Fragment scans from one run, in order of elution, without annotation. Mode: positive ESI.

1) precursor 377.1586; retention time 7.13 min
|Ion m/z|rel_int|
|:-:|:-:|
|216.0940|5|
|317.1307|2|
|345.1323|62|
|346.1329|13|
|347.1319|1|
|377.1572|100|

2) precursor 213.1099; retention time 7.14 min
|Ion m/z|rel_int|
|:-:|:-:|
|113.0368|3|
|115.0539|100|
|116.0547|15|
|140.0501|17|
|141.0549|4|
|167.0676|3|
|195.0969|5|

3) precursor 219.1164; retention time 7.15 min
|Ion m/z|rel_int|
|:-:|:-:|
|91.0504|12|
|103.0529|66|
|104.0550|9|
|108.0470|4|
|113.0349|11|
|117.0582|6|
|120.0795|100|
|121.0810|12|
|128.0586|7|
|150.0799|9|

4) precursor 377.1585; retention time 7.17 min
|Ion m/z|rel_int|
|:-:|:-:|
|120.0758|1|
|216.0894|5|
|317.1384|3|
|345.1315|56|
|346.1334|12|
|377.1584|100|

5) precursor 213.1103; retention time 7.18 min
|Ion m/z|rel_int|
|:-:|:-:|
|113.0391|3|
|115.0542|100|
|116.0547|15|
|140.0498|16|
|141.0563|5|
|167.0700|3|
|195.0954|7|

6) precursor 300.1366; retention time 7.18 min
|Ion m/z|rel_int|
|:-:|:-:|
|103.0503|3|
|120.0749|5|
|130.0646|11|
|167.0568|4|
|261.1269|6|
|265.0985|4|
|282.1264|21|
|283.1083|100|
|284.1118|15|
|300.1325|11|

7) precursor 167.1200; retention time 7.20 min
|Ion m/z|rel_int|
|:-:|:-:|
|94.0654|30|
|107.0611|37|
|110.0533|22|
|121.0765|81|
|122.0871|44|
|123.0613|21|
|124.0899|33|
|133.0696|66|
|137.1068|100|
|149.1125|46|

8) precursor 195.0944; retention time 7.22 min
|Ion m/z|rel_int|
|:-:|:-:|
|91.0526|47|
|100.0723|19|
|108.0729|20|
|111.0407|19|
|115.0530|100|
|116.0621|22|
|120.0778|58|
|128.0457|28|
|139.0586|20|
|140.0491|20|

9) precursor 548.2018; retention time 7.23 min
|Ion m/z|rel_int|
|:-:|:-:|
|107.0501|32|
|122.0727|28|
|261.1376|36|
|283.0950|35|
|286.1192|32|
|287.0982|47|
|288.0965|100|
|289.1196|31|
|291.1062|30|
|530.2456|71|

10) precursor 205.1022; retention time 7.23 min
|Ion m/z|rel_int|
|:-:|:-:|
|94.0438|29|
|97.0745|19|
|103.0513|80|
|105.0396|32|
|107.0504|53|
|115.0527|25|
|116.0482|26|
|120.0816|30|
|121.0630|100|
|130.0591|27|

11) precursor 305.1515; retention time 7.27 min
|Ion m/z|rel_int|
|:-:|:-:|
|103.0524|8|
|107.0553|13|
|121.0807|12|
|125.0709|10|
|262.1223|23|
|269.1375|14|
|270.1272|8|
|285.1136|7|
|287.1364|26|
|305.1488|100|

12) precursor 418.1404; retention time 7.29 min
|Ion m/z|rel_int|
|:-:|:-:|
|103.0577|64|
|305.1050|41|
|317.0293|60|
|335.0366|57|
|355.1396|51|
|395.1026|59|
|398.1782|57|
|399.1514|65|
|402.1364|70|
|416.1594|100|

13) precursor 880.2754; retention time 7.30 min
|Ion m/z|rel_int|
|:-:|:-:|
|333.0463|40|
|335.0647|28|
|356.0520|38|
|361.0493|100|
|362.0528|53|
|576.1511|50|
|577.1660|31|
|622.2181|31|
|623.1309|45|
|639.1678|31|

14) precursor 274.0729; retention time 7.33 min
|Ion m/z|rel_int|
|:-:|:-:|
|91.0521|21|
|98.0011|19|
|99.0225|56|
|99.0809|12|
|113.0266|30|
|126.0363|100|
|128.0549|19|
|144.0512|21|
|258.1286|15|
|272.1633|19|

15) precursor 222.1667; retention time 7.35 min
|Ion m/z|rel_int|
|:-:|:-:|
|93.0515|33|
|94.0621|11|
|105.0582|16|
|106.0583|15|
|109.0755|24|
|121.0750|85|
|122.0834|100|
|133.0730|24|
|135.0993|23|
|163.1198|19|

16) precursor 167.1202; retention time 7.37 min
|Ion m/z|rel_int|
|:-:|:-:|
|94.0622|49|
|95.0562|42|
|107.0617|48|
|108.0774|49|
|109.0587|63|
|121.0756|84|
|134.0847|30|
|137.1055|100|
|138.1077|36|
|149.1045|32|

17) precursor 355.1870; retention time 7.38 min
|Ion m/z|rel_int|
|:-:|:-:|
|98.0564|9|
|130.0671|16|
|131.0719|8|
|284.1411|47|
|285.1441|7|
|309.1810|57|
|310.1816|15|
|319.1621|30|
|337.1692|17|
|355.1860|100|

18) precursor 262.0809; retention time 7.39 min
|Ion m/z|rel_int|
|:-:|:-:|
|91.0499|4|
|97.0356|3|
|98.0447|5|
|103.0526|55|
|104.0558|6|
|114.0553|17|
|115.0531|2|
|120.0797|100|
|121.0810|10|
|126.0411|3|

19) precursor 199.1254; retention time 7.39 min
|Ion m/z|rel_int|
|:-:|:-:|
|91.0509|52|
|103.0541|100|
|104.0541|56|
|114.0856|15|
|116.0440|15|
|117.0571|86|
|118.0630|44|
|121.0727|36|
|130.0666|44|
|197.1261|15|

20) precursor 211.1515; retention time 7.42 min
|Ion m/z|rel_int|
|:-:|:-:|
|98.0543|46|
|112.0244|12|
|114.0915|100|
|115.0618|17|
|127.0824|10|
|137.0710|10|
|138.1258|28|
|154.0732|21|
|155.1583|11|
|183.1500|10|

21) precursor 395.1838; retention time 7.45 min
|Ion m/z|rel_int|
|:-:|:-:|
|91.0495|67|
|110.0593|72|
|130.0705|71|
|300.1306|64|
|310.0785|64|
|329.0834|77|
|352.0923|69|
|377.1370|74|
|378.1401|67|
|393.1338|100|

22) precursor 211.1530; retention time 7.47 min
|Ion m/z|rel_int|
|:-:|:-:|
|97.0658|18|
|98.0543|42|
|108.0801|15|
|112.0273|16|
|114.0902|100|
|137.0719|14|
|138.1269|39|
|154.0746|26|
|155.1523|14|
|183.1516|22|

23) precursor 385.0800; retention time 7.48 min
|Ion m/z|rel_int|
|:-:|:-:|
|123.0773|97|
|124.0829|13|
|300.1310|12|
|352.0996|55|
|353.1534|17|
|366.1500|14|
|367.1447|17|
|369.1585|11|
|383.1817|18|
|385.0811|100|

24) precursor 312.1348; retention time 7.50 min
|Ion m/z|rel_int|
|:-:|:-:|
|108.0409|39|
|115.0510|34|
|266.1360|46|
|268.1001|58|
|283.1069|100|
|284.1504|34|
|293.1336|66|
|295.1142|57|
|296.1098|73|
|310.1378|90|

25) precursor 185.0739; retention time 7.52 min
|Ion m/z|rel_int|
|:-:|:-:|
|90.0506|16|
|103.0550|25|
|107.0750|13|
|112.0145|21|
|113.0416|64|
|114.0372|29|
|115.0392|47|
|140.0472|100|
|141.0554|21|
|181.0770|13|

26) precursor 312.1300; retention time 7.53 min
|Ion m/z|rel_int|
|:-:|:-:|
|95.0397|66|
|102.0915|74|
|103.0510|63|
|120.0454|75|
|283.1125|84|
|293.1387|56|
|294.1183|75|
|295.1140|100|
|296.1543|89|
|310.1257|94|

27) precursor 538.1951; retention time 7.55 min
|Ion m/z|rel_int|
|:-:|:-:|
|112.0920|27|
|125.0803|27|
|258.0760|29|
|300.1521|27|
|308.1685|32|
|312.1077|33|
|347.1427|36|
|519.1889|57|
|536.2214|51|
|538.1917|100|

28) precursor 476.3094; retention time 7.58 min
|Ion m/z|rel_int|
|:-:|:-:|
|121.0849|13|
|133.0863|35|
|265.1124|16|
|282.1218|22|
|300.1315|67|
|301.1414|28|
|415.2481|17|
|457.1254|14|
|459.2812|100|
|460.2810|30|

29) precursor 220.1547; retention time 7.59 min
|Ion m/z|rel_int|
|:-:|:-:|
|93.0536|3|
|98.0588|7|
|107.0601|23|
|108.0730|3|
|119.0663|3|
|120.0614|10|
|121.0751|3|
|125.0708|5|
|135.0903|100|
|136.0937|13|

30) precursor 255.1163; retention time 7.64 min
|Ion m/z|rel_int|
|:-:|:-:|
|91.0565|7|
|103.0547|11|
|107.0616|6|
|115.0565|45|
|117.0665|9|
|119.0404|9|
|130.0651|29|
|130.1530|11|
|154.0680|11|
|255.1161|100|

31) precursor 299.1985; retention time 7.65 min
|Ion m/z|rel_int|
|:-:|:-:|
|103.0561|10|
|104.0450|8|
|115.0553|11|
|125.0282|9|
|130.0630|31|
|131.0632|8|
|265.0908|8|
|282.1234|100|
|283.1123|91|
|297.1438|13|

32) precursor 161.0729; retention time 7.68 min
|Ion m/z|rel_int|
|:-:|:-:|
|92.0423|57|
|93.0259|49|
|106.0564|71|
|107.0457|50|
|108.0476|83|
|117.0586|49|
|120.0425|54|
|131.0583|84|
|133.0775|100|
|134.0580|71|

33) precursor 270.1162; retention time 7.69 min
|Ion m/z|rel_int|
|:-:|:-:|
|91.0507|7|
|94.0619|18|
|103.0512|17|
|122.0624|5|
|123.0663|9|
|130.0656|35|
|130.1620|7|
|131.0647|6|
|268.0782|5|
|270.1140|100|

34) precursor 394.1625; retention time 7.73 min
|Ion m/z|rel_int|
|:-:|:-:|
|291.1267|18|
|329.0803|11|
|333.1463|29|
|334.1437|38|
|335.1282|13|
|352.1471|100|
|353.1527|15|
|359.1154|12|
|377.1282|30|
|392.1371|13|

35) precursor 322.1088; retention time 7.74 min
|Ion m/z|rel_int|
|:-:|:-:|
|130.0635|2|
|262.0849|14|
|263.0914|4|
|264.0943|2|
|279.1129|1|
|290.0782|12|
|291.0813|2|
|305.1550|1|
|320.1366|2|
|322.1092|100|

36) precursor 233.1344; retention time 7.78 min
|Ion m/z|rel_int|
|:-:|:-:|
|100.0163|49|
|115.0550|100|
|118.0653|62|
|121.0481|54|
|130.0690|53|
|137.0901|51|
|144.0753|85|
|145.0525|53|
|145.1234|58|
|158.0603|52|

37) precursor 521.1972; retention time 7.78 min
|Ion m/z|rel_int|
|:-:|:-:|
|267.0785|16|
|311.0693|35|
|312.1192|21|
|329.0804|100|
|352.0924|23|
|353.1129|15|
|475.1877|23|
|493.2116|75|
|494.2059|24|
|516.2300|25|

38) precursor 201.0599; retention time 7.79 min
|Ion m/z|rel_int|
|:-:|:-:|
|91.0489|21|
|102.0413|57|
|103.0496|91|
|105.0597|28|
|109.0800|28|
|115.0530|75|
|116.0528|81|
|123.0110|22|
|126.0492|28|
|130.0603|100|

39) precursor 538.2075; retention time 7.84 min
|Ion m/z|rel_int|
|:-:|:-:|
|310.0631|20|
|326.1022|22|
|327.1180|25|
|328.0734|66|
|329.0867|24|
|474.1963|28|
|492.2011|24|
|510.2154|42|
|536.2154|18|
|538.2111|100|

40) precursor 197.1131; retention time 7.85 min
|Ion m/z|rel_int|
|:-:|:-:|
|98.0590|42|
|102.0395|21|
|107.0527|28|
|115.0538|88|
|127.0443|18|
|128.0482|39|
|140.0595|21|
|146.0632|26|
|154.0662|100|
|181.0747|18|

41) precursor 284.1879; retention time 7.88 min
|Ion m/z|rel_int|
|:-:|:-:|
|103.0502|4|
|113.0224|100|
|127.0381|39|
|130.0606|12|
|130.1587|54|
|140.0513|11|
|155.0346|62|
|267.1109|99|
|268.1173|19|
|282.1497|7|

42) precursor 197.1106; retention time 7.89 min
|Ion m/z|rel_int|
|:-:|:-:|
|95.0554|28|
|105.0674|24|
|107.0544|31|
|115.0523|74|
|116.0519|53|
|130.0695|41|
|154.0668|100|
|167.0592|25|
|182.0827|38|
|197.1138|26|

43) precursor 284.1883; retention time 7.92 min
|Ion m/z|rel_int|
|:-:|:-:|
|113.0225|100|
|114.0332|4|
|127.0374|15|
|130.0689|4|
|130.1596|56|
|131.1617|4|
|155.0362|53|
|156.0409|5|
|267.1109|53|
|268.1159|15|

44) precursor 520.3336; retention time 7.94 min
|Ion m/z|rel_int|
|:-:|:-:|
|133.0837|16|
|300.1380|18|
|311.0830|9|
|312.0999|15|
|329.0794|18|
|493.2104|24|
|503.3101|100|
|504.3125|14|
|518.1995|13|
|520.3361|10|

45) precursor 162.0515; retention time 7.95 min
|Ion m/z|rel_int|
|:-:|:-:|
|103.0509|100|
|104.0448|64|
|105.0573|83|
|106.0603|65|
|107.1204|7|
|109.0208|12|
|133.0871|36|

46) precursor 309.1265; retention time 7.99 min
|Ion m/z|rel_int|
|:-:|:-:|
|103.0523|4|
|108.0722|4|
|117.0396|3|
|130.0620|7|
|281.1283|7|
|290.1178|3|
|291.1170|4|
|293.1122|3|
|307.1807|3|
|309.1252|100|

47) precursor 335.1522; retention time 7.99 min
|Ion m/z|rel_int|
|:-:|:-:|
|164.0664|3|
|268.0999|4|
|290.1313|5|
|292.1222|4|
|318.1080|4|
|318.1988|4|
|319.1626|3|
|320.1942|4|
|333.1448|11|
|335.1521|100|

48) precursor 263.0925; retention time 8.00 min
|Ion m/z|rel_int|
|:-:|:-:|
|91.0511|58|
|102.0413|29|
|103.0506|100|
|107.0509|42|
|115.0505|73|
|118.0438|72|
|121.0811|44|
|136.0583|63|
|137.0478|35|
|261.1204|70|

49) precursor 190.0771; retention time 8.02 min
|Ion m/z|rel_int|
|:-:|:-:|
|103.0180|100|
|104.0240|14|
|105.0329|33|
|106.0405|20|
|121.0401|14|
|131.0408|10|
|133.0257|19|
|134.0372|16|
|175.0510|23|
|190.0742|13|

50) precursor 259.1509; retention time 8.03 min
|Ion m/z|rel_int|
|:-:|:-:|
|103.0453|11|
|104.0444|9|
|114.0511|5|
|116.0514|4|
|120.0765|19|
|123.0599|5|
|127.0409|4|
|132.0160|10|
|257.1197|7|
|259.1482|100|

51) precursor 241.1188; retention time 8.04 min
|Ion m/z|rel_int|
|:-:|:-:|
|103.0517|100|
|104.0502|26|
|115.0533|38|
|116.0541|11|
|117.0612|14|
|130.0644|17|
|142.0602|9|
|143.0689|8|
|144.0810|11|
|169.0751|8|

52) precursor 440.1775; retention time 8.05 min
|Ion m/z|rel_int|
|:-:|:-:|
|121.0615|10|
|122.0718|24|
|123.0802|56|
|265.1092|84|
|302.0910|10|
|312.1230|11|
|323.1216|18|
|422.1769|19|
|438.1542|15|
|440.1766|100|

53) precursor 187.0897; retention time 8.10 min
|Ion m/z|rel_int|
|:-:|:-:|
|89.0326|31|
|100.0727|22|
|105.0307|43|
|115.0506|100|
|117.0462|38|
|120.0460|32|
|130.0381|43|
|134.0585|23|
|144.0455|24|
|175.0396|25|

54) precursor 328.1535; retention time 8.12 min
|Ion m/z|rel_int|
|:-:|:-:|
|97.0088|24|
|98.0017|22|
|100.0173|100|
|112.0237|39|
|113.0339|35|
|124.0228|20|
|142.0392|26|
|283.0920|76|
|326.1476|26|
|328.1537|88|

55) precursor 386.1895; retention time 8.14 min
|Ion m/z|rel_int|
|:-:|:-:|
|118.0655|23|
|122.0677|43|
|123.0786|41|
|132.0415|37|
|342.1786|25|
|368.1650|69|
|369.0882|24|
|369.1931|100|
|370.1954|26|
|384.2309|31|

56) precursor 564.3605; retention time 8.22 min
|Ion m/z|rel_int|
|:-:|:-:|
|311.0598|20|
|352.0858|20|
|356.0688|84|
|397.0907|36|
|493.2115|29|
|538.1998|40|
|547.3300|100|
|548.3377|27|
|562.2364|21|
|564.3661|23|

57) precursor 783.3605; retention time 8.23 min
|Ion m/z|rel_int|
|:-:|:-:|
|269.1015|63|
|305.1275|62|
|351.1412|77|
|404.0728|42|
|573.2190|71|
|574.2034|49|
|575.1981|58|
|591.2363|100|
|592.2362|45|
|614.2479|92|

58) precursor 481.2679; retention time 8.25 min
|Ion m/z|rel_int|
|:-:|:-:|
|270.0679|64|
|271.0938|34|
|273.1189|100|
|274.1034|44|
|306.1666|31|
|307.1713|32|
|310.1765|36|
|389.2476|43|
|463.2426|92|
|479.1844|65|

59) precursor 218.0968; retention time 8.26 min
|Ion m/z|rel_int|
|:-:|:-:|
|91.0527|56|
|102.0405|27|
|105.0427|23|
|106.0553|23|
|108.0567|24|
|116.0505|100|
|117.0555|81|
|118.0595|46|
|130.0380|25|
|134.0554|22|

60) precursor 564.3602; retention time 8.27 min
|Ion m/z|rel_int|
|:-:|:-:|
|133.0836|20|
|329.0898|14|
|356.0638|57|
|397.0911|15|
|493.2191|19|
|538.2086|20|
|547.3312|100|
|548.3348|16|
|562.2013|16|
|564.3558|23|

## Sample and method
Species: Bacteria (unidentified marine isolate)
Instrument: micrOTOF-Q II
Study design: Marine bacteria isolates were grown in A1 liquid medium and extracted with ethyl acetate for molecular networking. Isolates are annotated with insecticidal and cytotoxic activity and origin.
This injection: material: bacterial culture extract; setting: cnidarian-associated; method: C18 reverse phase, ESI positive, micrOTOF-Q II; insecticidal activity class: C; extract: ethyl acetate; medium: A1 liquid medium
Dataset: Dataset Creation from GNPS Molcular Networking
